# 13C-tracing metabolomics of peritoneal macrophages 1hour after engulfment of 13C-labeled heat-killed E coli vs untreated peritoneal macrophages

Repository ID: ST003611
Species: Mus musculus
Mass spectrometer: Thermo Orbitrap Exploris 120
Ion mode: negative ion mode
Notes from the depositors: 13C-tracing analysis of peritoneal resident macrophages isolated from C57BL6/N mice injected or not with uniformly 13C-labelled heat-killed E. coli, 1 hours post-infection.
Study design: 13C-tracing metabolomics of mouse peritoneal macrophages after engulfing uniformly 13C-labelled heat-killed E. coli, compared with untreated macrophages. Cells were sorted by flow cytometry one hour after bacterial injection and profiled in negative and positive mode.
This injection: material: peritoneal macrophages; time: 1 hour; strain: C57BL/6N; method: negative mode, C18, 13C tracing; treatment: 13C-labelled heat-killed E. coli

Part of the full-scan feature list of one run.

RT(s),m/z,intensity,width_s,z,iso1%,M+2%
222,73.029,2.3e5,3,-,-,-
222,331.140,2.1e5,4,-,-,-
222,730.540,2.1e5,2,-,-,-
222,93.001,2.0e5,4,-,-,-
222,116.035,1.9e5,2,-,-,-
222,331.176,1.8e5,4,-,-,-
222,389.182,1.8e5,5,-,-,-
222,357.156,1.7e5,2,-,-,-
222,633.459,1.6e5,2,-,-,-
222,113.024,1.5e5,7,-,-,-
222,186.077,1.4e5,1,-,-,-
222,283.119,1.4e5,4,-,-,-
222,255.197,1.4e5,3,-,-,-
222,373.150,1.3e5,3,-,-,-
222,770.674,1.3e5,4,-,-,-
222,201.040,1.3e5,6,-,-,-
222,136.863,1.3e5,24,-,-,-
222,111.045,9.9e4,2,-,-,-
222,836.545,8.4e5,2,1,52,-
222,812.545,8.0e5,2,1,60,28
222,259.119,7.1e5,5,-,-,-
222,810.529,6.9e5,2,1,57,-
222,173.082,6.6e5,4,-,-,-
222,203.092,5.2e5,6,-,-,-
222,185.082,5.0e5,4,-,-,-
222,755.655,5.0e5,3,-,-,-
222,257.103,4.9e5,5,-,-,-
222,819.496,4.3e5,3,1,51,-
222,726.544,4.1e5,3,1,53,-
222,838.561,4.1e5,2,1,51,-
222,768.555,3.8e5,4,1,35,-
222,287.114,3.6e5,4,-,-,-
222,127.040,3.6e5,3,-,-,-
222,271.119,3.4e5,4,-,-,-
222,75.009,3.4e5,3,-,-,-
222,776.560,3.3e5,3,-,-,-
222,241.108,3.3e5,5,-,-,-
222,113.061,2.9e5,3,-,-,-
222,123.984,2.8e5,3,-,-,-
222,245.067,2.7e5,6,-,-,-
222,842.981,2.6e5,2,-,-,-
222,303.109,2.6e5,4,-,-,-
222,261.098,2.4e5,4,-,-,-
222,155.071,2.4e5,3,-,-,-
222,285.134,2.3e5,3,-,-,-
222,802.560,2.2e5,3,-,-,-
222,842.592,2.2e5,4,-,-,-
222,672.498,2.0e5,3,-,-,-
222,229.145,2.0e5,5,-,-,-
222,140.986,2.0e5,4,-,-,-
222,728.560,1.9e5,2,-,-,-
222,754.651,1.9e5,3,-,-,-
222,387.202,1.9e5,2,-,-,-
222,345.155,1.9e5,6,-,-,-
222,170.046,1.9e5,1,-,-,-
222,317.088,1.9e5,4,-,-,-
222,840.576,1.8e5,3,-,-,-
222,359.171,1.8e5,4,-,-,-
222,145.087,1.8e5,4,-,-,-
222,134.866,1.8e5,4,-,-,-
222,131.071,1.8e5,5,-,-,-
222,885.549,1.8e5,4,-,-,-
222,87.617,1.8e5,1,-,-,-
222,753.647,1.7e5,2,-,-,-
222,333.156,1.6e5,4,-,-,-
222,213.113,1.5e5,5,-,-,-
222,82.505,1.5e5,2,-,-,-
222,319.140,1.4e5,1,-,-,-
222,269.140,1.2e5,4,-,-,-
222,551.363,1.1e5,2,-,-,-
222,83.050,1.0e5,4,-,-,-
223,737.537,7.8e5,3,1,40,-
223,832.608,7.7e5,2,1,50,-
223,747.566,7.1e5,3,1,51,-
223,818.592,6.3e5,3,1,58,-
223,804.612,4.5e5,2,1,61,-
223,816.576,4.2e5,2,1,54,-
223,389.293,4.2e5,3,-,-,-
223,161.046,3.8e5,12,-,-,-
223,392.309,3.7e5,3,-,-,-
223,820.608,3.5e5,2,1,43,-
223,804.577,3.2e5,3,1,50,-
223,160.936,3.1e5,4,-,-,-
223,399.114,2.9e5,2,-,-,-
223,389.296,2.6e5,2,-,-,-
223,257.139,2.4e5,7,-,-,-
223,764.523,2.2e5,3,-,-,-
223,99.045,2.2e5,5,-,-,-
223,317.161,2.2e5,6,-,-,-
223,253.217,2.1e5,8,-,-,-
223,764.545,2.0e5,2,-,-,-
223,339.093,1.8e5,2,-,-,-
223,240.077,1.8e5,5,-,-,-
223,417.213,1.8e5,2,-,-,-
223,313.129,1.8e5,3,-,-,-
223,169.087,1.8e5,6,-,-,-
223,215.129,1.7e5,4,-,-,-
223,179.056,1.6e5,1,-,-,-
223,790.596,1.5e5,3,-,-,-
223,211.098,1.4e5,3,-,-,-
